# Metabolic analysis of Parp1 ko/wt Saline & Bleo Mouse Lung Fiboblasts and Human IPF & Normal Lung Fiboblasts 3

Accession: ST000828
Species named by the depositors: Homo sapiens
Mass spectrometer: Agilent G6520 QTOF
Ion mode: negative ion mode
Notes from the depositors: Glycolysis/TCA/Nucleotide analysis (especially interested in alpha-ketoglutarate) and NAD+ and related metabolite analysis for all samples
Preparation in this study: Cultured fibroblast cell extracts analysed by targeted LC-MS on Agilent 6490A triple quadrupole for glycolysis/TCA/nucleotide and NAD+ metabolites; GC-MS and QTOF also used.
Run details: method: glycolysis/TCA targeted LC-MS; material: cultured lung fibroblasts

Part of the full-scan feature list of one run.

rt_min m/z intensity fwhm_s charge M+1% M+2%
0.72 258.918 9.8e2 37 - - -
0.73 177.040 8.9e2 36 - - -
0.75 724.488 6.5e2 33 - - -
0.77 311.169 1.0e3 31 - - -
0.78 187.096 6.2e2 15 - - -
0.80 828.988 7.8e2 67 - - -
0.80 269.246 7.3e2 19 - - -
0.82 299.001 9.8e2 31 - - -
0.83 417.076 9.1e2 8 - - -
0.85 286.102 6.2e2 27 - - -
0.87 121.036 9.9e2 8 - - -
0.87 197.806 5.7e2 23 - - -
0.88 284.267 1.4e3 107 - - -
0.88 135.893 7.6e2 17 - - -
0.88 250.041 6.7e2 26 - - -
0.95 176.988 1.2e3 55 - - -
0.95 481.961 7.1e2 11 - - -
0.97 225.080 6.8e2 19 - - -
0.98 347.012 7.6e2 22 - - -
0.98 223.021 7.2e2 27 - - -
0.98 340.992 6.6e2 21 - - -
1.00 345.085 6.6e2 23 - - -
1.00 293.177 6.4e2 26 - - -
1.05 1031.013 9.3e2 57 1 31 -
1.05 183.004 8.8e2 16 - - -
1.07 121.032 1.3e3 17 - - -
1.07 305.018 1.0e3 10 - - -
1.07 113.021 9.6e2 12 - - -
1.07 969.004 6.4e2 24 - - -
1.08 345.090 7.5e2 36 - - -
1.08 330.916 5.8e2 31 - - -
1.12 258.922 1.1e3 24 - - -
1.12 130.089 5.9e2 7 - - -
1.13 174.990 1.0e3 75 - - -
1.15 1008.005 1.1e3 11 1 32 -
1.17 1176.234 7.5e2 24 - - -
1.20 725.507 6.7e2 17 - - -
1.23 305.022 1.0e3 10 - - -
1.23 211.064 7.5e2 33 - - -
1.27 210.931 9.3e2 15 - - -
1.27 347.006 7.6e2 13 - - -
1.27 387.014 6.4e2 16 - - -
1.28 263.052 1.4e3 64 - - -
1.28 258.919 1.2e3 39 - - -
1.28 265.005 5.9e2 10 - - -
1.30 130.089 8.8e2 12 - - -
1.30 305.247 8.6e2 46 - - -
1.32 248.042 1.5e3 60 - - -
1.32 274.050 1.3e3 43 - - -
1.32 271.084 7.3e2 8 - - -
1.33 199.169 8.1e2 36 - - -
1.37 232.924 7.7e2 22 - - -
1.40 757.979 6.7e2 28 - - -
1.42 121.034 1.0e3 15 - - -
1.42 316.062 8.0e2 32 - - -
1.43 183.003 7.7e2 13 - - -
1.45 299.002 8.9e2 9 - - -
1.45 152.931 7.3e2 41 - - -
1.45 325.016 7.1e2 19 - - -
1.45 232.928 6.3e2 9 - - -
1.47 305.018 9.0e2 20 - - -
1.47 250.040 7.0e2 22 - - -
1.48 253.216 1.1e3 31 - - -
1.48 269.244 7.3e2 8 - - -
1.50 194.904 1.5e3 23 - - -
1.50 449.095 7.4e2 37 - - -
1.52 723.981 7.1e2 7 - - -
1.53 311.167 1.1e3 44 - - -
1.53 298.998 9.1e2 12 - - -
1.53 210.933 7.5e2 16 - - -
1.55 173.958 6.1e2 7 - - -
1.57 271.083 8.4e2 34 - - -
1.57 232.923 6.4e2 13 - - -
1.58 129.091 1.1e3 35 - - -
1.58 481.965 6.8e2 11 - - -
1.60 208.071 1.4e3 27 - - -
1.60 177.040 9.2e2 38 - - -
1.60 330.919 6.1e2 8 - - -
1.62 1008.002 1.1e3 24 - - -
1.62 1046.005 9.8e2 98 - - -
1.62 347.007 8.6e2 21 - - -
1.62 968.995 7.3e2 24 - - -
1.62 1006.977 6.0e2 32 - - -
1.63 151.051 7.9e2 18 - - -
1.63 983.262 6.2e2 8 - - -
1.63 984.989 6.2e2 35 - - -
1.63 1036.066 6.2e2 14 - - -
1.63 211.065 5.9e2 8 - - -
1.65 176.987 1.1e3 45 - - -
1.67 305.015 1.0e3 8 - - -
1.67 269.244 8.3e2 19 - - -
1.67 183.005 6.7e2 14 - - -
1.68 121.032 1.2e3 38 - - -
1.68 1176.243 7.3e2 14 - - -
1.70 388.820 7.5e2 12 - - -
1.70 135.893 6.9e2 39 - - -
1.70 265.147 6.2e2 7 - - -
1.72 235.178 1.1e3 26 - - -
1.72 671.266 8.6e2 8 - - -
1.72 313.079 8.6e2 8 - - -
